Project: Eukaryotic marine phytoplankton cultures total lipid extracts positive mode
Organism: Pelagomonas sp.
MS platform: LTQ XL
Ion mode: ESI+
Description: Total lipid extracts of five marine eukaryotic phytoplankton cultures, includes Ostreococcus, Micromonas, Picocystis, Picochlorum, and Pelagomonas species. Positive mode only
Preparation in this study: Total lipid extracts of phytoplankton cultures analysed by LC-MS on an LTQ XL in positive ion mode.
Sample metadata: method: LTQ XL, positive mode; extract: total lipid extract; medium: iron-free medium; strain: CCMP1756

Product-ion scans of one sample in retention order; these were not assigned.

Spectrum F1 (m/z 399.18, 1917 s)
277.2122 : 6; 355.1808 : 100; 356.2049 : 37; 366.0928 : 6; 369.1605 : 16; 370.1079 : 5; 371.3222 : 32; 375.0964 : 4; 383.1438 : 16

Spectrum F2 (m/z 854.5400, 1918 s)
291.2477 : 11; 335.1929 : 4; 353.2008 : 6; 528.4535 : 5; 579.6786 : 7; 652.5618 : 4; 793.2238 : 4; 822.5898 : 100; 823.6135 : 52; 837.3353 : 98; 838.3892 : 19

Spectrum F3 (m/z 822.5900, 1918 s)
277.3055 : 13; 494.3479 : 44; 495.3618 : 24; 512.3862 : 100; 513.4434 : 15; 528.4422 : 66; 529.5045 : 24; 546.4571 : 62; 547.4109 : 11; 553.3831 : 7; 566.3898 : 7; 580.4857 : 8; 658.4402 : 5; 712.6698 : 11; 713.5023 : 11; 714.6835 : 6; 745.4440 : 5; 753.6329 : 5

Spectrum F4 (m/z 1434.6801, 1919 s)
1093.3146 : 20; 1148.8317 : 22; 1308.3738 : 11; 1355.8879 : 29; 1369.1467 : 38; 1381.9370 : 11; 1390.8754 : 36; 1392.3236 : 11; 1395.5833 : 17; 1396.7550 : 11; 1397.4840 : 32; 1398.6272 : 30; 1402.7050 : 38; 1405.0695 : 47; 1408.4503 : 100; 1409.2404 : 46; 1410.5208 : 15; 1412.8754 : 16

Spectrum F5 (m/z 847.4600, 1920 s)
385.3740 : 9; 387.4013 : 9; 645.5220 : 58; 646.5138 : 47; 647.5030 : 100; 648.4902 : 7

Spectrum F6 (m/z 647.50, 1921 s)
183.2032 : 7; 203.2497 : 8; 211.0440 : 12; 222.0126 : 7; 225.0647 : 16; 241.1375 : 7; 243.2544 : 29; 245.2872 : 22; 248.9716 : 7; 261.1937 : 11; 269.3097 : 12; 283.1249 : 7; 317.2462 : 10; 337.3134 : 11; 385.3735 : 82; 386.4243 : 86; 387.2472 : 100; 388.2979 : 7

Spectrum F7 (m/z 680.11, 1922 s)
485.0198 : 6; 567.4150 : 9; 606.1789 : 6; 617.4415 : 5; 618.1862 : 7; 618.8723 : 10; 619.7614 : 15; 623.2637 : 17; 624.4041 : 16; 636.5022 : 5; 642.9387 : 13; 648.0361 : 9; 650.1071 : 9; 660.5416 : 18; 661.3893 : 100; 662.4494 : 56; 663.4666 : 44; 670.2725 : 9

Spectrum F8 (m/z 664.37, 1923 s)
551.2792 : 20; 552.2493 : 34; 607.3763 : 42; 608.4321 : 100

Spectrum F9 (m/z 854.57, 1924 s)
291.3574 : 8; 335.1241 : 4; 353.1609 : 5; 528.4893 : 4; 529.3995 : 5; 579.6249 : 9; 580.5914 : 4; 822.5883 : 94; 823.6707 : 45; 837.3323 : 100; 838.3933 : 20

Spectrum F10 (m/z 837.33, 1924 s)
247.2169 : 23; 291.3313 : 100; 309.0801 : 46; 317.2247 : 31; 335.1931 : 56; 343.4174 : 23; 397.2551 : 28; 469.0260 : 30; 485.4575 : 22; 529.3699 : 42; 542.3995 : 33; 601.2974 : 24; 617.3957 : 33; 711.4373 : 56; 749.3321 : 50; 793.5622 : 53; 818.4611 : 55; 828.7797 : 49

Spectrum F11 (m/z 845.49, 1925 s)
385.2727 : 13; 645.4556 : 100; 646.5479 : 16; 783.4782 : 4

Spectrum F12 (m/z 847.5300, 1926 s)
385.3046 : 6; 386.3159 : 5; 387.3521 : 11; 645.5331 : 15; 646.5790 : 53; 647.5533 : 100; 648.6327 : 33; 784.5462 : 5
